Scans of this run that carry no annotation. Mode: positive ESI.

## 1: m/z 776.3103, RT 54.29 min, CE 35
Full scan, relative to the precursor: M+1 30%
| m/z | Intensität |
| ----- | ----- |
| 575.306 | 6 |
| 593.406 | 7 |
| 611.364 | 16 |
| 629.425 | 13 |
| 722.483 | 7 |
| 740.253 | 51 |
| 757.621 | 24 |
| 758.385 | 100 |

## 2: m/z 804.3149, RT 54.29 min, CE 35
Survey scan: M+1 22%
| m/z | Intensität |
| ----- | ----- |
| 513.272 | 5 |
| 537.310 | 8 |
| 553.772 | 4 |
| 554.416 | 18 |
| 564.309 | 7 |
| 565.347 | 21 |
| 581.487 | 7 |
| 582.263 | 71 |
| 600.326 | 15 |
| 640.371 | 20 |
| 656.586 | 17 |
| 657.310 | 100 |
| 675.170 | 72 |
| 711.258 | 9 |
| 728.749 | 4 |
| 729.448 | 9 |
| 768.440 | 4 |
| 785.462 | 6 |
| 786.368 | 37 |

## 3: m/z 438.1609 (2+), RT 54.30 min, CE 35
| m/z | Intensität |
| ----- | ----- |
| 310.139 | 10 |
| 364.893 | 100 |
| 365.728 | 11 |
| 373.839 | 25 |
| 400.901 | 9 |
| 429.533 | 5 |

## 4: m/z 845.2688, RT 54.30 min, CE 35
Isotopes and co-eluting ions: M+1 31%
| m/z | Intensität |
| ----- | ----- |
| 270.985 | 25 |
| 343.346 | 26 |
| 373.117 | 7 |
| 505.434 | 8 |
| 519.100 | 17 |
| 608.371 | 7 |
| 659.672 | 11 |
| 671.416 | 6 |
| 714.469 | 7 |
| 715.382 | 100 |
| 716.470 | 12 |
| 769.559 | 13 |
| 780.142 | 7 |
| 797.231 | 7 |
| 801.447 | 7 |
| 809.462 | 6 |
| 813.450 | 8 |
| 815.478 | 12 |
| 823.471 | 8 |
| 826.392 | 53 |
| 827.537 | 8 |
| 833.462 | 14 |

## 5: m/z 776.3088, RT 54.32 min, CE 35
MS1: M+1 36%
| m/z | Intensität |
| ----- | ----- |
| 593.396 | 5 |
| 611.331 | 16 |
| 629.340 | 11 |
| 722.397 | 6 |
| 740.284 | 44 |
| 758.177 | 100 |

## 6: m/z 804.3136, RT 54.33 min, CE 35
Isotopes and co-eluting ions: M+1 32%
| m/z | Intensität |
| ----- | ----- |
| 537.410 | 6 |
| 554.282 | 17 |
| 564.446 | 5 |
| 565.299 | 17 |
| 582.210 | 63 |
| 600.337 | 10 |
| 639.604 | 5 |
| 640.344 | 15 |
| 657.214 | 100 |
| 674.785 | 12 |
| 675.392 | 39 |
| 711.477 | 6 |
| 729.443 | 7 |
| 768.402 | 4 |
| 785.662 | 7 |
| 786.381 | 27 |

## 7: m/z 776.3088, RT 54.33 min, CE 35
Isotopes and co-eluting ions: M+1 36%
| m/z | Intensität |
| ----- | ----- |
| 593.296 | 5 |
| 611.318 | 13 |
| 629.330 | 11 |
| 722.340 | 7 |
| 740.333 | 43 |
| 741.318 | 4 |
| 758.258 | 100 |
| 759.307 | 10 |

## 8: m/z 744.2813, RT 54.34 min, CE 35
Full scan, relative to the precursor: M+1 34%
| m/z | Intensität |
| ----- | ----- |
| 547.343 | 4 |
| 580.374 | 5 |
| 598.388 | 13 |
| 599.292 | 6 |
| 709.329 | 29 |
| 710.324 | 21 |
| 727.341 | 100 |
| 728.317 | 62 |

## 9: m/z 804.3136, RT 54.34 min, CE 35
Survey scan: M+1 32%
| m/z | Intensität |
| ----- | ----- |
| 537.309 | 7 |
| 554.278 | 16 |
| 564.478 | 4 |
| 565.314 | 16 |
| 566.368 | 4 |
| 582.259 | 60 |
| 583.277 | 20 |
| 600.198 | 14 |
| 640.377 | 16 |
| 657.302 | 100 |
| 658.326 | 27 |
| 675.273 | 58 |
| 676.391 | 14 |
| 711.307 | 7 |
| 729.313 | 10 |
| 786.363 | 37 |
| 787.457 | 12 |

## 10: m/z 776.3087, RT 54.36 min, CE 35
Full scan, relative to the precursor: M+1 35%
| m/z | Intensität |
| ----- | ----- |
| 575.398 | 4 |
| 593.424 | 6 |
| 611.344 | 18 |
| 629.364 | 13 |
| 722.250 | 7 |
| 739.422 | 5 |
| 740.326 | 47 |
| 757.527 | 17 |
| 758.265 | 100 |

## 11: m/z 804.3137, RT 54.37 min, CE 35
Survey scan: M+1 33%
| m/z | Intensität |
| ----- | ----- |
| 537.207 | 8 |
| 554.245 | 16 |
| 564.264 | 5 |
| 565.308 | 20 |
| 581.403 | 6 |
| 582.299 | 60 |
| 600.252 | 10 |
| 640.381 | 19 |
| 656.558 | 11 |
| 657.267 | 100 |
| 674.390 | 5 |
| 675.382 | 50 |
| 711.477 | 7 |
| 729.403 | 9 |
| 785.367 | 6 |
| 786.344 | 37 |

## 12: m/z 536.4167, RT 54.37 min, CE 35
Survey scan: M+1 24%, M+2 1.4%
| m/z | Intensität |
| ----- | ----- |
| 356.441 | 17 |
| 374.402 | 100 |
| 482.443 | 5 |
| 500.458 | 13 |
| 518.443 | 19 |

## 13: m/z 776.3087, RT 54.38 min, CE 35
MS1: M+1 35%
| m/z | Intensität |
| ----- | ----- |
| 593.311 | 5 |
| 611.358 | 12 |
| 629.312 | 11 |
| 722.323 | 6 |
| 740.348 | 42 |
| 741.275 | 5 |
| 758.212 | 100 |
| 759.235 | 10 |

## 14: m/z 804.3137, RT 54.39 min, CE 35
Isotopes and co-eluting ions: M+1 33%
| m/z | Intensität |
| ----- | ----- |
| 537.287 | 7 |
| 554.260 | 15 |
| 555.378 | 5 |
| 565.304 | 15 |
| 566.387 | 4 |
| 582.260 | 59 |
| 583.299 | 18 |
| 600.204 | 14 |
| 640.294 | 16 |
| 641.291 | 6 |
| 657.291 | 100 |
| 658.316 | 31 |
| 675.300 | 56 |
| 676.230 | 13 |
| 711.313 | 6 |
| 729.279 | 10 |
| 786.334 | 41 |
| 787.368 | 15 |

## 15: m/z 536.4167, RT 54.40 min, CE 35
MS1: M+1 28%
| m/z | Intensität |
| ----- | ----- |
| 374.423 | 100 |
| 440.524 | 4 |
| 482.555 | 6 |
| 500.505 | 13 |
| 518.432 | 17 |

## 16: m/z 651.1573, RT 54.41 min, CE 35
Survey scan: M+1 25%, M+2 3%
| m/z | Intensität |
| ----- | ----- |
| 271.068 | 100 |
| 433.174 | 5 |
| 519.106 | 68 |
| 565.200 | 6 |

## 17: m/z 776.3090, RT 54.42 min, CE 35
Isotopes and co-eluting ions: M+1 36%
| m/z | Intensität |
| ----- | ----- |
| 593.377 | 4 |
| 611.327 | 15 |
| 629.367 | 12 |
| 722.289 | 6 |
| 740.305 | 43 |
| 741.313 | 6 |
| 758.259 | 100 |
| 759.364 | 11 |

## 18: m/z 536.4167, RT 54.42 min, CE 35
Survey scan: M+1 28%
| m/z | Intensität |
| ----- | ----- |
| 356.422 | 14 |
| 374.438 | 100 |
| 375.409 | 36 |
| 482.478 | 5 |
| 500.440 | 11 |
| 501.484 | 5 |
| 518.481 | 14 |
| 519.460 | 9 |

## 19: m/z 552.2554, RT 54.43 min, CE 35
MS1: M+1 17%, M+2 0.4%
| m/z | Intensität |
| ----- | ----- |
| 160.003 | 10 |
| 206.140 | 14 |
| 214.058 | 8 |
| 234.087 | 7 |
| 243.247 | 13 |
| 247.056 | 19 |
| 260.077 | 84 |
| 275.159 | 5 |
| 293.163 | 31 |
| 318.340 | 7 |
| 344.225 | 7 |
| 346.967 | 5 |
| 354.295 | 8 |
| 365.252 | 20 |
| 372.358 | 65 |
| 422.228 | 6 |
| 449.388 | 6 |
| 459.330 | 5 |
| 477.324 | 100 |
| 508.447 | 9 |
| 533.240 | 7 |
| 534.370 | 26 |

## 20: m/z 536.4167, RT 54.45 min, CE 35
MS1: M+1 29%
| m/z | Intensität |
| ----- | ----- |
| 374.387 | 100 |
| 482.451 | 6 |
| 500.473 | 12 |
| 518.435 | 20 |

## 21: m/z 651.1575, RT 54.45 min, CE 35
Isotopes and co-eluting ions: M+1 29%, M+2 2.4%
| m/z | Intensität |
| ----- | ----- |
| 271.074 | 100 |
| 433.163 | 5 |
| 519.219 | 65 |
| 565.189 | 6 |

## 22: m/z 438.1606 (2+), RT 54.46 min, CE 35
| m/z | Intensität |
| ----- | ----- |
| 310.097 | 9 |
| 321.955 | 5 |
| 363.817 | 21 |
| 364.688 | 100 |
| 372.914 | 8 |
| 373.685 | 19 |
| 399.844 | 5 |
| 400.691 | 10 |
| 429.222 | 4 |
| 566.250 | 5 |
| 568.393 | 5 |
| 594.229 | 4 |

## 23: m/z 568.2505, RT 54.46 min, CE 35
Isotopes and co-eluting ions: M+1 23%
| m/z | Intensität |
| ----- | ----- |
| 388.322 | 100 |

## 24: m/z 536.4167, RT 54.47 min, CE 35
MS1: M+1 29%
| m/z | Intensität |
| ----- | ----- |
| 374.416 | 100 |
| 375.446 | 37 |
| 482.485 | 6 |
| 500.452 | 12 |
| 501.514 | 6 |
| 518.463 | 13 |
| 519.446 | 9 |

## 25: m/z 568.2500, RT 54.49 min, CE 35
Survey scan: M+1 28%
| m/z | Intensität |
| ----- | ----- |
| 388.294 | 100 |

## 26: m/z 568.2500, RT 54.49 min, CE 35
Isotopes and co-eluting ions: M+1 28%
| m/z | Intensität |
| ----- | ----- |
| 388.324 | 100 |
| 389.294 | 24 |

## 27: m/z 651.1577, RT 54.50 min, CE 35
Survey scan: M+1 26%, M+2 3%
| m/z | Intensität |
| ----- | ----- |
| 271.072 | 100 |
| 433.171 | 5 |
| 475.202 | 4 |
| 519.170 | 67 |
| 565.162 | 6 |

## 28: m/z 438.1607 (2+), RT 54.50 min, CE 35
| m/z | Intensität |
| ----- | ----- |
| 310.066 | 11 |
| 322.223 | 4 |
| 363.884 | 21 |
| 364.681 | 100 |
| 372.884 | 7 |
| 373.677 | 23 |
| 400.710 | 11 |
| 429.480 | 7 |
| 566.256 | 6 |
| 568.361 | 5 |
| 723.294 | 4 |

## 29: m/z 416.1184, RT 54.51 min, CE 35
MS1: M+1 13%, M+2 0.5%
| m/z | Intensität |
| ----- | ----- |
| 207.101 | 13 |
| 210.045 | 13 |
| 243.031 | 22 |
| 267.190 | 5 |
| 330.231 | 6 |
| 370.053 | 30 |
| 380.150 | 10 |
| 398.016 | 100 |

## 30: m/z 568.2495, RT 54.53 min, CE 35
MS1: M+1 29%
| m/z | Intensität |
| ----- | ----- |
| 388.268 | 100 |

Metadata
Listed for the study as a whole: Petroselinum crispum, blank sample
Mass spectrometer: LTQ-FT (Thermo Fisher Scientific)
Run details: treatment: cultivation shelf grown, 34S labeled; organism: Petroselinum crispum; tissue: root; cultivar: Paramount
Dataset: LC-MS analysis of parsley
Accession: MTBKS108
